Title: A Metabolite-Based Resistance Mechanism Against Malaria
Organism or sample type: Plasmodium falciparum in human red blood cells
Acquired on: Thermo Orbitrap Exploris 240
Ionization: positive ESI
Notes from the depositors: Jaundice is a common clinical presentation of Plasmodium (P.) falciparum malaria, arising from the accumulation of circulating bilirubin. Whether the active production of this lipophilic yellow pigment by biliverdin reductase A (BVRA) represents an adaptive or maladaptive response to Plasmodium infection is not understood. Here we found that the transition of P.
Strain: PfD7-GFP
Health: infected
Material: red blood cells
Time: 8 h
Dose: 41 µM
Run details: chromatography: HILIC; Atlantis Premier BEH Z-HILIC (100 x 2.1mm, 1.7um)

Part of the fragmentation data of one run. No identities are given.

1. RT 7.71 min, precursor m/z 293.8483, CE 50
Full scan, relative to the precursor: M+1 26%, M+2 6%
106.924: 70
122.924: 100
124.923: 85
186.600: 71
228.429: 74

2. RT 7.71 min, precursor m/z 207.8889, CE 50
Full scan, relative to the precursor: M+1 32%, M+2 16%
57.347: 42
122.924: 55
123.928: 100
180.524: 45
205.163: 44

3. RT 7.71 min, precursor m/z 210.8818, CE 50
88.632: 88
124.923: 100
192.644: 93

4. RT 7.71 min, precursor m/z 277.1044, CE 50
71.901: 85
106.350: 100
127.822: 81
129.228: 88
197.091: 94
215.616: 96

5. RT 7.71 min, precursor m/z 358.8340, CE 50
57.237: 87
71.978: 100
98.779: 91
121.716: 79
122.925: 97
302.557: 87

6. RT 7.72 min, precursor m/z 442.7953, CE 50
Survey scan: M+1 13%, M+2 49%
87.169: 57
122.925: 100
266.411: 50
384.621: 53

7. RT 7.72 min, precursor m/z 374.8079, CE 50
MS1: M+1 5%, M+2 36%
122.924: 100
206.886: 11
349.760: 3

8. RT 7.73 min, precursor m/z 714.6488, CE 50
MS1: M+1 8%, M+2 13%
122.924: 100
124.923: 49
128.117: 9
206.886: 40
208.884: 31
350.103: 9
477.224: 9

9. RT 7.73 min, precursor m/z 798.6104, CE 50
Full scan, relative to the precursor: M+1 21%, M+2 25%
122.925: 100
124.922: 73
206.886: 45
208.884: 38
290.847: 19
292.845: 31
442.905: 13
582.100: 12
725.412: 12

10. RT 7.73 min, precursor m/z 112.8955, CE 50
51.000: 31
70.065: 64
96.081: 90
112.896: 100

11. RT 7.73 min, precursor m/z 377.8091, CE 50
117.687: 100
121.692: 97
210.269: 98

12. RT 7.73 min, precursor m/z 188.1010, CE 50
52.221: 62
99.456: 68
156.797: 100

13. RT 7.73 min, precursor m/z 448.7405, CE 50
55.525: 90
64.471: 93
79.243: 92
79.334: 88
112.896: 100

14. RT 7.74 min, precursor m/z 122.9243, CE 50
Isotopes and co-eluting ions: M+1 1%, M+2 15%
50.980: 15
115.328: 18
122.924: 100

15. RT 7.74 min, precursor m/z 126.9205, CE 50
40.961: 100
65.498: 11
85.595: 11

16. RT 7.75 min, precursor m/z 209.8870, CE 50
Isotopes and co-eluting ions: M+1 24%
47.639: 78
61.674: 100

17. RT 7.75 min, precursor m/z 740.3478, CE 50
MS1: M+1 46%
94.221: 8
440.035: 8
450.770: 8
740.347: 100

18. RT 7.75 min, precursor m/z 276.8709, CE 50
58.027: 100
69.249: 90
77.444: 99
98.008: 92
157.838: 96

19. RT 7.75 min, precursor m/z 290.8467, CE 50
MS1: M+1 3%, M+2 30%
122.924: 100
206.886: 1

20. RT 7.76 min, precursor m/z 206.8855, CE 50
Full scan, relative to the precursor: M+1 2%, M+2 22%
59.370: 1
60.147: 2
82.517: 1
122.924: 100
149.119: 2
162.731: 2

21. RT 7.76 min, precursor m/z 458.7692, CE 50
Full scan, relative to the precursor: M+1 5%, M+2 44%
122.924: 100
206.886: 22

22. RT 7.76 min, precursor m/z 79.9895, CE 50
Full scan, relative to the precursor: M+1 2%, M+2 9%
72.431: 100
76.956: 92

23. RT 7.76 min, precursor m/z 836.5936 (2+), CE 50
176.443: 72
264.000: 82
290.850: 81
296.527: 75
411.814: 100
1449.906: 94

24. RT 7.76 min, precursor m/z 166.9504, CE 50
52.953: 100
62.077: 95
86.895: 97

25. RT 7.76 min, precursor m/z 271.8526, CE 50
74.377: 98
86.346: 78
132.144: 100
211.490: 78

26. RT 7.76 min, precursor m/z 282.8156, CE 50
80.345: 57
85.901: 63
86.365: 64
114.893: 100
255.409: 63

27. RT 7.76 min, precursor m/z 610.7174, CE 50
73.530: 54
73.962: 60
122.925: 100
151.667: 67

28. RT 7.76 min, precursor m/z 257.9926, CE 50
55.280: 90
70.078: 86
72.601: 96
79.738: 76
85.834: 100
94.087: 83

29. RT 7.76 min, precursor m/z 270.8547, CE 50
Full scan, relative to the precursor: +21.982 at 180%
80.389: 87
80.896: 88
95.195: 100

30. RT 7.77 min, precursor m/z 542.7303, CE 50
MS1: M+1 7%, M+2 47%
122.924: 100
206.886: 39
290.847: 2
